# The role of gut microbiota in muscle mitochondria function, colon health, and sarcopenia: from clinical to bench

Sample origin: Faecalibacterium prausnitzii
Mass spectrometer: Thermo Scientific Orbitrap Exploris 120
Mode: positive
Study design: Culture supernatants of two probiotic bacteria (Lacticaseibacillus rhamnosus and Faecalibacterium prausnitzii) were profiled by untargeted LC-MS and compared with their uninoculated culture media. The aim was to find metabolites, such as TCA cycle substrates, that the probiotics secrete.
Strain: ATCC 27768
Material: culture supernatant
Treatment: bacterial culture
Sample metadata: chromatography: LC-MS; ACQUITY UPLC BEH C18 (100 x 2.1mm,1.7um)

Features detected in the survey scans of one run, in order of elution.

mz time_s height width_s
242.2 18 1.5e6 2
308.2 18 8.7e5 2
307.1 18 8.5e5 3
275.1 18 8.2e5 3
250.2 18 7.9e5 3
249.2 18 7.4e5 5
485.3 18 7.2e5 2
257.1 18 7.0e5 3
431.4 18 6.2e5 3
450.3 18 3.1e5 3
654.3 18 2.6e5 3
279.2 18 2.0e6 2
235.2 18 1.9e6 3
352.3 18 1.8e6 2
233.2 18 1.7e6 3
277.2 18 1.6e6 2
336.3 18 1.5e6 4
209.2 18 1.5e6 3
282.2 18 1.3e6 3
159.1 18 1.3e6 4
291.2 18 1.3e6 3
294.2 18 1.3e6 3
296.2 18 1.3e6 3
280.2 18 1.1e6 3
188.2 18 1.1e6 2
502.3 18 1.0e6 3
224.1 18 9.7e5 4
310.3 18 8.4e5 3
452.4 18 6.7e5 3
293.2 18 5.4e5 2
395.3 18 5.2e5 4
101.1 18 4.6e5 5
298.2 18 4.3e5 4
366.3 18 4.2e5 3
408.3 18 3.5e5 3
87.1 18 2.3e5 3
432.2 19 3.5e6 3
404.2 19 2.3e6 3
207.2 19 2.0e6 2
198.1 19 1.6e6 3
460.3 19 1.3e6 2
491.5 19 1.1e6 2
468.4 19 1.0e6 3
263.2 19 9.7e5 3
157.1 19 9.2e5 3
268.2 19 6.6e5 3
340.2 19 6.3e5 3
496.4 19 5.7e5 3
317.1 19 4.7e5 3
264.1 19 4.1e5 3
164.1 19 4.0e5 3
150.1 19 3.3e5 3
192.1 20 3.5e6 3
123.1 20 3.4e6 3
122.1 20 2.8e6 3
180.1 20 2.6e6 3
511.3 20 2.4e6 2
208.1 20 2.4e6 3
593.4 20 2.0e6 2
637.5 20 2.0e6 4
309.2 20 1.9e6 3
615.5 20 1.9e6 2
422.3 20 1.8e6 4
659.5 20 1.6e6 3
384.3 20 1.6e6 3
634.4 20 1.5e6 2
571.4 20 1.5e6 2
342.2 20 1.5e6 2
681.5 20 1.5e6 3
193.1 20 1.4e6 3
730.6 20 1.3e6 2
616.0 20 1.2e6 2
146.1 20 1.2e6 2
758.6 20 1.2e6 2
295.2 20 1.2e6 3
722.5 20 1.2e6 2
217.1 20 1.2e6 3
660.0 20 1.2e6 2
311.2 20 1.2e6 3
147.1 20 1.1e6 3
638.0 20 1.1e6 2
704.0 20 1.1e6 3
161.1 20 1.0e6 3
189.1 20 1.0e6 3
601.4 20 1.0e6 2
593.9 20 1.0e6 2
703.5 20 1.0e6 3
367.3 20 9.6e5 3
203.1 20 9.4e5 3
725.5 20 9.4e5 2
281.2 20 9.2e5 2
391.2 20 8.9e5 5
676.5 20 8.5e5 4
370.3 20 8.4e5 3
326.3 20 8.0e5 3
273.2 20 7.9e5 3
419.2 20 7.5e5 2
557.4 20 7.5e5 4
645.5 20 7.1e5 2
623.4 20 6.9e5 2
